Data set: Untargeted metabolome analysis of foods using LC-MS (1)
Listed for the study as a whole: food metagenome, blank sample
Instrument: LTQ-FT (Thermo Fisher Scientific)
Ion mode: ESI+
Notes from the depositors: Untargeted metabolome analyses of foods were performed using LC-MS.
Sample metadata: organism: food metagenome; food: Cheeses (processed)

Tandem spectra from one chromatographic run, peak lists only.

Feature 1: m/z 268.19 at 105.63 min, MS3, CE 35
212.132 Th / 1000

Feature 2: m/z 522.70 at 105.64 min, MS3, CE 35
416.693 Th / 135
478.796 Th / 1000
496.396 Th / 63

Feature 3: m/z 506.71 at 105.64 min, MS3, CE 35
400.820 Th / 310
416.742 Th / 96
418.819 Th / 79
462.731 Th / 1000
478.769 Th / 61
480.623 Th / 469

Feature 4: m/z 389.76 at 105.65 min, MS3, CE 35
283.797 Th / 936
301.713 Th / 261
345.801 Th / 1000
346.807 Th / 83
361.825 Th / 101
363.744 Th / 189

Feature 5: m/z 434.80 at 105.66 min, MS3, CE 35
328.846 Th / 216
344.841 Th / 316
346.831 Th / 245
362.954 Th / 555
363.778 Th / 122
389.804 Th / 1000
390.923 Th / 656
407.032 Th / 79
408.774 Th / 121
416.376 Th / 50
425.227 Th / 160

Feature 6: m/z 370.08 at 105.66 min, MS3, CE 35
240.256 Th / 57
310.121 Th / 213
312.156 Th / 1000
329.874 Th / 43
337.961 Th / 86
355.033 Th / 224

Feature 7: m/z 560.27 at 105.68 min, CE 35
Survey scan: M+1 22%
168.905 Th / 52
245.048 Th / 586
316.159 Th / 234
392.291 Th / 1000
473.420 Th / 77
476.826 Th / 122
486.715 Th / 67
489.372 Th / 51
518.737 Th / 46
522.628 Th / 181
523.237 Th / 153
525.303 Th / 41
529.414 Th / 72
530.832 Th / 55
532.830 Th / 45
542.296 Th / 243
545.961 Th / 80
551.004 Th / 84

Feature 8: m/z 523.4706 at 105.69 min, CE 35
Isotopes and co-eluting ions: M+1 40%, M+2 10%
210.948 Th / 95
221.868 Th / 51
239.233 Th / 146
416.856 Th / 264
417.788 Th / 44
432.956 Th / 48
464.522 Th / 243
467.462 Th / 52
478.666 Th / 801
479.851 Th / 621
481.942 Th / 336
485.755 Th / 1000
490.504 Th / 465
495.592 Th / 350
497.775 Th / 146
499.920 Th / 192
502.922 Th / 364
503.776 Th / 154
509.595 Th / 120
513.722 Th / 194

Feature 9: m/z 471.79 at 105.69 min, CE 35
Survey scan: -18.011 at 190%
261.925 Th / 85
290.177 Th / 129
342.279 Th / 56
374.055 Th / 58
377.097 Th / 70
384.838 Th / 100
409.067 Th / 56
414.868 Th / 52
430.838 Th / 75
431.826 Th / 280
434.385 Th / 91
435.173 Th / 96
444.847 Th / 88
448.240 Th / 85
449.448 Th / 95
450.798 Th / 165
451.534 Th / 68
453.711 Th / 1000
458.221 Th / 352
458.956 Th / 62
462.674 Th / 131
466.841 Th / 48

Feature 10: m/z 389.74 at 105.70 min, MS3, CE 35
283.831 Th / 739
301.819 Th / 293
345.857 Th / 1000
361.920 Th / 114
363.778 Th / 220

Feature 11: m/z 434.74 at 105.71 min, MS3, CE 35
328.802 Th / 725
344.890 Th / 190
346.913 Th / 659
360.732 Th / 57
362.785 Th / 605
380.579 Th / 146
389.832 Th / 391
390.847 Th / 1000
391.876 Th / 226
406.854 Th / 289
407.889 Th / 204
408.744 Th / 45
425.859 Th / 74

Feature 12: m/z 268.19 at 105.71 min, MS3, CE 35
212.144 Th / 1000
252.212 Th / 63
